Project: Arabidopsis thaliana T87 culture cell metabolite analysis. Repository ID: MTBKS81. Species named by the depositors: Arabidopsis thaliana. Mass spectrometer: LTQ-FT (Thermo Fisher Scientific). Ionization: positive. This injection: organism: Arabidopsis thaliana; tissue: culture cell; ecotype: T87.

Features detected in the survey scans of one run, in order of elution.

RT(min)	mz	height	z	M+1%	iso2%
24.04	545.200	4.2e4	-	-	-
24.04	1065.347	1.6e4	-	-	-
24.04	269.116	1.4e4	-	-	-
24.05	523.218	3.6e4	-	-	-
24.07	830.458	3.9e4	-	-	-
24.07	830.618	3.6e4	-	-	-
24.07	252.099	1.0e4	-	-	-
24.08	1051.844	2.5e4	-	-	-
24.10	927.985	4.4e4	-	-	-
24.10	876.651	4.4e4	-	-	-
24.10	928.160	2.9e4	-	-	-
24.11	1051.712	3.1e4	-	-	-
24.11	928.041	3.0e4	-	-	-
24.13	788.936	4.3e4	-	-	-
24.13	700.189	3.8e4	1	68	-
24.13	1126.828	2.5e4	-	-	-
24.13	252.217	2.5e4	-	-	-
24.15	876.595	4.9e4	-	-	-
24.15	603.206	3.5e4	-	-	-
24.15	876.374	2.9e4	-	-	-
24.15	1126.761	2.6e4	-	-	-
24.16	788.277	3.2e4	-	-	-
24.18	986.170	2.8e4	-	-	-
24.19	736.319	4.7e4	-	-	-
24.19	1051.649	2.7e4	-	-	-
24.19	892.327	2.4e4	-	-	-
24.21	1081.197	4.1e4	-	-	-
24.21	719.292	3.7e4	1	60	-
24.21	901.554	2.7e4	-	-	-
24.21	295.267	1.8e4	-	-	-
24.21	266.233	1.7e4	-	-	-
24.22	954.352	3.8e4	-	-	-
24.22	1013.874	3.6e4	-	-	-
24.22	1081.266	3.5e4	-	-	-
24.22	1248.039	3.0e4	-	-	-
24.22	741.274	2.5e4	-	-	-
24.22	853.790	1.8e4	-	-	-
24.22	1081.598	1.4e4	-	-	-
24.24	811.199	5.0e4	-	-	-
24.24	954.174	4.8e4	-	-	-
24.24	901.333	4.3e4	-	-	-
24.24	954.410	4.2e4	-	-	-
24.24	1081.396	4.1e4	-	-	-
24.24	901.165	3.1e4	3	98	-
24.24	811.100	2.7e4	-	-	-
24.24	1014.060	2.0e4	-	-	-
24.24	737.323	1.9e4	-	-	-
24.25	811.400	3.9e4	-	-	-
24.25	853.944	3.8e4	-	-	-
24.25	1013.811	3.3e4	-	-	-
24.25	877.544	2.6e4	-	-	-
24.25	1151.954	1.5e4	-	-	-
24.27	954.117	3.2e4	-	-	-
24.27	811.450	2.4e4	-	-	-
24.27	1013.933	2.3e4	-	-	-
24.27	1247.384	2.2e4	-	-	-
24.27	953.999	1.5e4	-	-	-
24.28	901.277	4.5e4	-	-	-
24.28	1013.999	4.3e4	-	-	-
24.28	1013.684	3.8e4	-	-	-
24.28	811.250	3.8e4	-	-	-
24.28	1065.521	3.5e4	-	-	-
24.28	811.503	3.5e4	-	-	-
24.28	811.300	3.4e4	-	-	-
24.28	1247.538	3.0e4	-	-	-
24.28	954.589	3.0e4	-	-	-
24.28	877.426	2.5e4	-	-	-
24.28	1081.531	1.8e4	-	-	-
24.30	811.152	5.4e4	-	-	-
24.30	1013.749	4.4e4	-	-	-
24.30	854.051	3.9e4	-	-	-
24.30	932.201	3.0e4	-	-	-
24.30	1065.446	2.4e4	-	-	-
24.30	1491.327	2.3e4	-	-	-
24.30	1105.564	1.6e4	-	-	-
24.30	658.214	9.8e3	-	-	-
24.31	1081.465	5.0e4	-	-	-
24.31	954.293	4.9e4	-	-	-
24.31	932.327	3.5e4	-	-	-
24.31	1065.160	3.1e4	-	-	-
24.31	1147.171	2.5e4	-	-	-
24.31	718.253	1.2e4	-	-	-
24.33	1105.767	4.7e4	-	-	-
24.33	901.109	2.7e4	3	97	-
24.33	994.348	2.4e4	-	-	-
24.33	734.303	2.3e4	-	-	-
24.33	1242.769	2.2e4	-	-	-
24.33	932.138	1.9e4	-	-	-
24.33	932.456	1.6e4	-	-	-
24.34	853.842	4.3e4	-	-	-
24.34	1247.613	2.7e4	-	-	-
24.34	1201.270	2.4e4	-	-	-
24.34	1081.332	2.1e4	-	-	-
24.34	922.139	2.1e4	-	-	-
24.36	921.638	5.2e4	-	-	-
24.36	921.804	4.3e4	-	-	-
24.36	932.391	3.5e4	-	-	-
24.36	1065.376	2.8e4	-	-	-
24.36	580.340	1.9e4	-	-	-
24.37	1081.137	2.9e4	-	-	-
